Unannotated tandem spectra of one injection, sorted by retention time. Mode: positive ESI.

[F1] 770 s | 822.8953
m/z       Int.
822.8925  1000
821.2908  167
821.0416  314
820.7870  319
820.5381  244
819.6182  36
797.5325  50
751.4942  39
745.1839  36
737.5046  48
680.4645  32
670.4372  38
613.4124  62
584.3826  49
583.3888  32
578.3722  36
555.3583  83
554.3656  36
534.3383  38
525.3468  39
497.3231  69
496.8236  33
496.3289  45
468.2979  49
467.3098  36
449.2610  38
447.2911  37
439.2767  63
438.2958  44
273.1929  32
186.1231  38
177.1143  35
175.1328  63
157.1292  40
117.0913  52
99.0793   47

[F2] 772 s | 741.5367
m/z       Int.
739.9888  1000
739.4996  110
738.5131  130
737.5055  293
680.4562  133
679.4543  209
621.4217  290
599.5076  114
583.8964  121
583.3926  289
563.3777  234
554.8670  104
554.3724  256
525.8522  190
525.3511  458
505.3369  217
497.3328  110
496.8296  163
496.3274  327
467.8066  272
467.3057  341
448.2955  153
447.2937  315
438.7887  144
438.2914  464
409.7675  177
409.2676  336
389.2500  230
380.7536  137
380.2406  349
351.2262  159
273.1876  185
186.1254  164
175.1342  189
157.1223  144
117.0917  229

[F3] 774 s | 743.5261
m/z       Int.
740.9899  283
740.7444  568
740.4910  1000
740.2426  786
739.9897  449
738.5064  134
737.5006  270
680.4641  113
679.4550  202
641.4308  134
621.4199  245
612.4152  170
583.3886  229
563.3782  271
554.8727  177
554.3729  215
525.3497  423
505.3341  267
496.8337  127
496.3296  254
467.8131  190
467.3074  360
448.2972  114
447.2912  332
438.7913  146
438.2848  353
409.7692  151
409.2649  344
389.2494  217
380.7447  192
380.2453  283
351.2247  113
186.1217  172
175.1319  139
157.1056  137
117.0900  340

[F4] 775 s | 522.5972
m/z       Int.
522.5976  1000
520.5826  39

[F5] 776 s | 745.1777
m/z       Int.
745.1776  1000
738.5042  21
737.5016  32
729.4885  14
680.4604  16
679.4609  40
621.4244  35
612.9200  20
612.4120  32
583.8989  19
583.3953  27
563.3751  35
554.3724  21
526.3514  16
525.8513  30
525.3506  50
505.3342  38
496.8316  39
496.3278  58
467.8123  28
467.3069  54
447.2905  34
438.7905  36
438.2877  55
409.7637  18
409.2656  60
389.2500  32
380.2463  47
351.2234  22
331.2078  15
313.1989  17
215.1461  17
186.1239  19
175.1324  17
157.1035  26
117.0900  23

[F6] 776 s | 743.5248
m/z       Int.
741.2404  344
740.9852  199
740.7422  621
740.4900  896
740.2411  1000
739.9968  246
737.5013  427
680.4617  159
679.4579  295
621.4188  362
612.9120  163
583.8878  180
583.3904  299
563.3790  234
554.3691  367
525.8531  250
525.3517  395
505.3304  405
496.8327  323
496.3335  435
468.3140  257
467.8092  311
467.3106  612
447.2904  528
438.7883  269
438.2892  541
409.7698  228
409.2664  612
389.2522  277
380.7472  266
380.2461  306
331.2059  167
186.1260  220
175.1333  329
157.1043  236
117.0902  240

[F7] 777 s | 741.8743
m/z       Int.
740.2438  1000
739.9916  464
738.5076  135
737.5054  394
680.4591  96
679.4623  271
621.4122  146
612.4103  118
583.8996  124
583.3906  168
563.3739  277
554.8683  145
554.3663  172
525.8494  102
525.3504  283
505.3357  334
496.8303  184
496.3336  432
468.3082  114
467.8145  314
467.3053  400
447.2900  274
438.7881  172
438.2885  553
409.2657  370
389.2492  230
380.2461  340
351.2265  118
331.2144  114
313.1979  218
244.1625  102
175.1346  163
157.1210  94
157.1048  114
117.0909  285
115.0768  95

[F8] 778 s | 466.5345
m/z       Int.
466.5334  1000
464.5180  40

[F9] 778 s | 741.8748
m/z       Int.
740.2375  1000
739.9901  745
738.5032  211
737.5043  268
679.4590  334
670.4528  154
621.4158  242
612.4070  185
599.5091  135
583.8911  148
583.3906  187
563.3793  293
554.8748  177
554.3669  289
525.8544  345
525.3526  439
505.3343  307
496.8349  169
496.3320  340
467.8040  253
467.3079  641
447.2917  455
438.7885  190
438.2904  493
409.7653  138
409.2677  566
389.2477  332
380.7559  159
380.2457  359
371.2412  193
351.2239  146
244.1696  150
186.1259  245
175.1343  210
157.1027  150
117.0916  208

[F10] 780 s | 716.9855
m/z       Int.
715.2286  372
715.0146  312
709.4808  334
679.9507  391
648.5734  372
647.5569  1000
623.4919  338
601.5185  365
599.4960  297
577.5138  402
483.3307  297
476.7899  316
453.2938  293
395.2473  414
157.1234  331

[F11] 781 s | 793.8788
m/z       Int.
793.8757  1000
790.6155  30
751.4970  36
745.8519  46
745.4949  49
745.1821  118
744.8450  67
737.4996  43
709.4810  31
679.4562  65
627.9213  29
621.4074  36
606.3946  44
598.9069  29
569.3734  57
541.8593  28
541.3407  43
496.3261  29
482.3108  54
467.3054  64
453.8042  29
442.2628  31
438.2877  38
424.7720  29
424.2731  59
419.2633  36
418.2532  28
409.2666  33
395.2544  35
389.2459  46
331.2122  38
308.2679  47
307.2659  37
186.1197  33
117.0885  58
99.0816   34

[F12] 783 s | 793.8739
m/z       Int.
793.8724  1000
759.4942  31
751.2341  41
750.9958  46
745.1776  60
744.8406  45
723.4890  39
722.6312  44
709.4681  52
679.4288  36
627.4308  33
598.3942  36
583.3913  32
569.3732  40
540.8655  28
540.3521  29
511.8344  42
511.3336  55
505.3349  33
496.3297  42
482.8219  35
482.3158  29
467.3053  32
453.2952  33
438.2900  35
424.2655  33
409.2678  45
395.2540  42
307.2660  31
233.1777  40
215.1473  31
157.1010  66
117.0918  43

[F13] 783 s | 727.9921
m/z       Int.
726.2716  963
725.8726  556
725.5203  1000
725.4697  901
505.3258  599
431.2770  574
429.2808  488
402.2593  469
184.0742  759
175.1403  617

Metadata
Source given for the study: food metagenome
Instrument: maXis
Material: food
Method: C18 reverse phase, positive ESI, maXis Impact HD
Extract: ethanol-water
Study: GFOP - Food - Plate1-26;28
Repository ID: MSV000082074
